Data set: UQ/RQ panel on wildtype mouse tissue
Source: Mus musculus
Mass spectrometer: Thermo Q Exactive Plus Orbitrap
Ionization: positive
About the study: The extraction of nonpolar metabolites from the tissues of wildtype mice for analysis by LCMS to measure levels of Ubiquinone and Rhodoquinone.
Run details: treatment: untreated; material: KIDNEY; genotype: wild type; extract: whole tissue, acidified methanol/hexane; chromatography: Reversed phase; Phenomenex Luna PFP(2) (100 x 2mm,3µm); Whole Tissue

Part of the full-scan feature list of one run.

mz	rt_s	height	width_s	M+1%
884.691	423	2.6e4	3	-
710.511	423	2.4e4	50	-
933.672	423	2.4e4	5	-
957.793	424	4.5e4	13	72
973.763	424	3.6e4	14	-
952.851	424	2.8e4	12	-
686.433	425	2.2e4	7	-
649.449	426	1.7e4	7	-
914.833	427	5.1e4	10	62
750.521	429	2.3e4	31	-
898.745	430	4.5e4	11	45
951.703	430	3.7e4	10	64
918.698	430	3.5e4	26	-
943.708	430	3.0e4	9	-
933.679	430	2.8e4	9	-
908.678	430	2.6e4	7	-
945.730	430	2.5e4	8	-
872.766	430	1.9e4	10	-
969.716	430	1.8e4	9	-
903.745	431	1.9e4	7	-
878.734	431	1.7e4	10	-
951.711	432	3.2e4	7	-
925.703	432	4.0e4	8	-
886.706	432	2.7e4	15	66
751.524	432	1.9e4	9	-
649.436	432	1.9e4	4	-
701.402	433	2.9e4	15	-
877.724	433	2.0e4	14	-
841.734	434	5.7e4	7	57
836.771	434	3.0e4	7	60
857.700	434	4.9e4	8	54
843.713	434	2.1e4	10	-
638.605	434	2.1e4	7	-
727.461	435	1.8e4	38	-
957.804	435	1.7e4	6	83
772.513	435	2.0e4	26	-
901.805	435	1.8e4	4	-
685.423	436	5.0e4	18	-
610.612	436	3.9e4	25	39
865.669	436	2.4e4	49	74
945.723	436	2.2e4	10	-
811.558	436	2.0e4	10	-
774.581	436	2.0e4	58	67
944.706	436	2.0e4	18	-
762.562	436	1.7e4	28	-
710.518	437	2.0e4	4	-
915.686	438	2.2e4	18	-
626.666	439	3.9e4	16	50
764.535	439	1.8e4	17	-
991.743	440	2.1e4	6	-
965.727	440	4.2e4	20	-
967.726	441	3.0e4	28	-
975.766	441	2.8e4	17	56
677.475	442	2.8e4	18	-
992.746	442	2.7e4	11	69
661.505	442	2.2e4	20	-
730.572	442	2.0e4	14	-
976.764	442	1.9e4	11	-
685.395	442	3.8e4	6	-
910.776	442	3.8e4	5	-
885.678	442	2.3e4	5	-
729.411	442	2.2e4	6	-
941.724	444	2.7e4	6	63
879.619	444	1.9e4	6	-
601.517	444	3.1e4	11	-
685.406	444	2.9e4	5	-
751.528	444	1.8e4	18	-
910.803	445	3.9e4	5	-
788.619	445	2.0e4	57	-
753.511	445	1.9e4	16	-
689.529	445	1.8e4	6	-
901.748	446	2.5e4	10	-
777.585	447	1.9e4	11	-
645.505	447	1.9e4	31	-
652.442	447	1.8e4	6	-
605.542	447	3.0e4	7	-
879.638	447	1.8e4	4	-
879.829	448	3.5e4	9	-
716.548	448	2.1e4	4	-
651.451	449	2.1e4	26	-
966.734	450	3.5e4	27	-
677.480	450	2.0e4	12	-
879.627	450	1.7e4	10	-
729.410	450	2.6e4	40	-
701.401	450	2.1e4	6	-
638.606	450	1.7e4	8	-
772.529	452	1.9e4	15	-
748.551	453	2.0e4	52	-
939.723	454	5.2e4	23	-
635.462	454	3.0e4	58	-
716.554	454	2.8e4	109	-
732.558	454	2.4e4	34	-
649.446	454	2.1e4	23	-
931.670	454	1.9e4	7	-
746.558	454	1.8e4	25	-
753.513	454	1.7e4	20	-
914.713	455	2.4e4	14	-
666.464	455	2.0e4	40	-
652.444	455	1.8e4	7	-
915.694	456	3.5e4	36	-
748.552	456	1.8e4	30	-
767.531	456	1.9e4	35	-
913.715	458	5.0e4	22	-
941.712	458	4.3e4	30	44
940.722	458	3.8e4	22	-
865.668	458	2.5e4	14	-
916.696	458	2.1e4	9	-
796.527	458	1.8e4	14	-
744.579	458	1.7e4	112	-
701.413	459	2.5e4	9	-
933.700	460	2.2e4	6	-
843.687	460	1.7e4	15	-
880.774	460	1.7e4	14	-
615.586	463	5.3e4	18	-
885.694	463	3.2e4	19	-
701.402	463	2.9e4	24	-
853.742	463	1.9e4	28	-
966.722	463	1.8e4	7	-
914.737	464	2.3e4	18	-
900.783	464	2.3e4	10	-
835.572	464	1.9e4	18	-
764.533	464	1.9e4	12	70
879.774	465	2.7e4	7	-
841.673	465	1.8e4	6	-
900.807	465	1.8e4	7	-
649.445	466	1.8e4	23	-
668.622	467	6.3e4	127	48
874.795	467	2.7e4	31	-
686.441	468	2.2e4	9	-
936.711	469	2.5e4	39	-
916.847	469	4.2e4	12	53
939.743	469	3.6e4	9	-
879.625	469	2.0e4	9	64
666.640	470	3.9e4	28	46
696.652	471	5.5e4	30	47
638.604	471	4.2e4	16	50
796.527	471	1.8e4	17	-
750.524	471	2.3e4	38	-
933.676	472	2.7e4	12	-
953.729	472	2.1e4	16	-
890.821	472	6.2e4	13	-
935.704	472	3.9e4	33	-
891.849	472	3.0e4	7	-
907.677	472	2.7e4	7	-
879.773	472	2.2e4	4	-
773.547	472	2.2e4	37	-
738.518	472	1.9e4	19	-
841.690	472	1.8e4	5	-
615.586	473	5.4e4	4	-
954.736	474	1.9e4	14	-
806.574	476	2.1e4	31	-
788.629	476	2.0e4	10	-
885.710	477	5.4e4	10	-
727.457	477	1.8e4	29	-
677.485	477	1.7e4	8	-
870.739	477	4.2e4	9	-
886.729	477	3.3e4	9	52
864.806	477	3.3e4	6	36
889.664	477	2.1e4	28	49
693.469	480	1.8e4	3	-
939.728	480	3.2e4	4	-
936.691	480	1.9e4	3	-
682.482	480	1.7e4	14	-
685.433	481	6.7e4	36	-
701.411	481	2.7e4	5	-
764.525	481	2.4e4	20	64
751.525	481	1.8e4	6	-
839.642	481	1.8e4	2	-
661.502	482	1.8e4	35	63
796.522	482	1.8e4	3	-
751.535	482	1.8e4	2	-
953.742	482	1.8e4	2	-
937.719	482	5.5e4	5	-
868.699	482	4.8e4	25	-
907.654	482	3.8e4	9	-
935.706	482	3.8e4	2	-
884.681	482	3.3e4	30	-
872.756	482	3.0e4	13	-
889.659	482	2.6e4	2	-
945.725	482	2.4e4	31	73
942.705	482	2.4e4	14	-
841.677	482	2.3e4	2	-
879.776	482	2.3e4	17	-
944.714	482	2.1e4	20	-
914.732	482	2.0e4	4	-
710.513	482	1.9e4	21	-
887.723	482	1.8e4	2	-
686.435	482	2.8e4	16	-
932.859	482	1.7e4	3	43
615.574	483	6.1e4	2	-
638.603	483	3.3e4	3	-
640.593	483	3.2e4	114	51
938.727	483	2.9e4	8	-
908.665	483	2.2e4	10	-
900.809	483	2.0e4	2	-
853.743	483	1.9e4	2	-
629.503	483	1.7e4	11	-
902.816	484	1.8e4	2	-
615.586	484	5.8e4	2	-
617.470	484	1.7e4	13	-
701.404	484	2.8e4	1	-
702.536	484	2.2e4	76	49
806.566	484	1.9e4	3	-
967.721	484	1.9e4	5	-
649.447	484	1.8e4	5	-
748.558	484	1.7e4	1	-
638.614	484	3.1e4	6	48
909.797	484	2.3e4	1	-
731.489	484	1.7e4	4	-
677.473	485	1.9e4	1	-
764.530	485	2.4e4	10	58
937.701	485	3.7e4	1	-
953.775	485	2.8e4	2	-
710.508	485	2.2e4	4	-
934.709	485	1.9e4	1	-
621.435	485	2.8e4	1	-
907.687	486	3.6e4	3	-
788.624	486	2.0e4	11	-
909.689	486	4.8e4	3	62
883.670	486	4.7e4	24	-
937.739	486	3.7e4	1	-
886.706	486	2.5e4	6	-
872.747	486	2.3e4	2	42
881.655	486	2.2e4	3	54
835.578	486	1.9e4	14	-
819.601	486	1.8e4	11	48
791.551	486	1.7e4	3	-
631.555	486	3.8e4	28	-
706.498	486	2.0e4	3	-
661.507	486	1.9e4	1	-
701.412	486	3.3e4	2	-
906.841	486	2.3e4	9	-
748.551	487	1.9e4	11	-
615.586	487	5.6e4	13	-
751.537	487	1.8e4	3	-
660.500	487	1.8e4	1	-
939.728	487	2.9e4	4	-
941.709	487	2.6e4	2	-
701.402	487	2.3e4	1	-
677.479	487	1.9e4	2	-
948.283	487	1.8e4	12	90
615.573	487	5.2e4	1	-
912.710	487	3.2e4	3	-
938.711	488	2.0e4	2	-
705.508	488	1.9e4	14	-
730.566	488	2.2e4	34	-
911.261	488	1.9e4	9	-
993.760	488	2.0e4	12	-
707.493	488	1.7e4	14	-
958.890	488	1.7e4	5	-
961.830	488	3.1e4	8	-
706.505	488	2.3e4	3	-
806.566	488	1.9e4	3	57
796.526	488	1.8e4	2	-
937.838	488	3.3e4	1	-
701.401	489	2.4e4	1	-
978.796	489	2.2e4	9	-
945.723	489	2.1e4	3	-
811.568	489	2.0e4	9	-
954.788	489	2.1e4	8	-
905.856	489	4.0e4	1	-
632.651	489	2.1e4	1	-
760.585	489	1.9e4	23	-
962.833	489	2.3e4	8	-
937.810	490	3.8e4	3	-
994.765	490	2.2e4	6	-
910.264	490	4.1e4	14	-
706.506	490	2.1e4	4	-
977.794	490	3.2e4	13	-
630.621	490	2.8e4	57	-
908.668	490	2.6e4	4	-
887.705	490	2.1e4	1	-
837.597	490	1.7e4	5	-
773.547	490	1.7e4	5	-
661.505	490	2.0e4	3	-
881.654	490	1.7e4	4	88
968.742	490	2.3e4	1	-
932.866	491	3.8e4	16	-
767.531	491	1.8e4	8	-
995.767	491	1.9e4	13	-
682.487	491	1.8e4	10	-
647.472	491	1.7e4	3	-
911.718	492	5.8e4	5	-
907.665	492	5.3e4	21	56
912.703	492	3.8e4	3	-
939.730	492	3.6e4	19	-
938.714	492	3.1e4	9	-
841.681	492	2.6e4	5	52
934.701	492	2.6e4	21	-
677.477	492	2.2e4	11	-
942.707	492	2.1e4	2	-
866.679	492	2.1e4	21	-
887.705	492	2.0e4	2	-
661.497	492	1.9e4	1	-
905.667	492	1.9e4	6	-
785.573	492	1.8e4	1	-
946.735	492	1.7e4	2	-
915.691	492	3.3e4	19	-
638.605	492	2.6e4	2	-
730.566	492	2.3e4	7	-
957.279	492	2.2e4	13	-
931.685	492	2.1e4	4	-
669.422	492	1.9e4	12	-
751.531	492	1.9e4	5	-
806.574	492	1.8e4	4	-
900.777	492	1.8e4	3	-
707.500	492	1.8e4	3	-
686.438	492	1.9e4	1	-
908.674	492	3.0e4	18	-
879.608	492	2.3e4	2	-
916.690	492	1.9e4	2	-
881.628	492	2.0e4	1	-
937.805	492	3.5e4	1	-
638.616	493	2.1e4	2	-
701.413	493	2.1e4	1	-
914.730	493	2.1e4	6	-
710.513	493	2.1e4	18	-
886.696	493	1.8e4	1	-
883.649	493	3.1e4	1	-
661.507	493	2.0e4	2	-
645.507	493	1.9e4	42	-
605.419	493	2.0e4	12	-
906.862	493	4.5e4	7	-
791.547	494	1.9e4	3	-
601.467	494	1.7e4	7	-
879.627	494	2.2e4	2	-
806.564	494	1.9e4	1	-
649.445	494	1.8e4	6	-
865.670	494	3.1e4	34	-
729.409	494	2.5e4	16	-
881.655	494	2.2e4	3	-
835.576	494	2.0e4	5	-
796.527	494	1.8e4	6	-
679.483	494	4.8e4	36	-
994.765	494	2.6e4	11	-
686.428	494	1.9e4	9	-
773.552	494	1.8e4	7	-
883.671	495	2.6e4	3	-
954.785	495	1.8e4	3	-
881.636	495	2.4e4	3	-
661.502	495	1.8e4	2	-
629.502	495	1.8e4	13	-
977.778	495	1.8e4	2	-
753.511	495	1.8e4	5	-
774.579	495	1.8e4	14	-
968.750	495	2.9e4	20	-
970.746	495	2.0e4	13	-
883.776	496	4.3e4	2	-
605.544	496	3.8e4	17	45
841.684	496	1.9e4	2	-
788.626	496	1.7e4	2	-
969.743	496	3.1e4	25	-
967.743	496	4.2e4	17	-
884.780	496	3.0e4	2	-
889.665	496	2.5e4	16	-
934.707	496	2.0e4	2	-
775.576	496	1.7e4	8	-
738.517	497	1.8e4	3	-
748.550	497	2.1e4	11	-
806.570	497	1.9e4	3	-
906.858	497	4.5e4	1	-
885.672	497	3.2e4	2	-
912.708	497	2.9e4	1	-
914.723	497	1.9e4	1	-
879.634	497	1.8e4	3	-
666.642	498	2.1e4	3	-
686.545	498	2.3e4	40	-
661.503	498	2.0e4	4	-
937.701	498	3.5e4	3	-
764.529	499	2.0e4	5	-
913.721	499	5.5e4	3	40
906.863	499	4.2e4	14	-
701.402	499	2.8e4	6	-
944.716	499	2.6e4	4	-
881.635	499	2.5e4	3	-
879.607	499	2.4e4	1	-
813.622	499	2.1e4	4	-
872.759	499	2.0e4	2	-
905.667	499	1.8e4	5	-
912.695	499	2.8e4	3	-
723.510	499	2.6e4	51	-
879.811	499	2.6e4	2	-
648.471	500	1.7e4	7	-
791.551	500	1.8e4	20	-
936.830	500	3.6e4	2	-
601.477	500	1.7e4	2	-
615.586	500	5.5e4	2	-
631.550	500	2.1e4	2	-
685.431	500	4.1e4	2	-
788.619	500	2.2e4	7	-
730.567	501	2.2e4	17	-
764.521	501	1.8e4	2	-
911.787	501	5.1e4	1	-
677.474	501	2.0e4	3	-
751.533	502	1.7e4	7	-
617.470	502	1.7e4	22	-
621.441	502	3.2e4	51	-
879.617	502	2.3e4	2	-
773.545	502	2.2e4	3	-
767.530	502	2.1e4	7	-
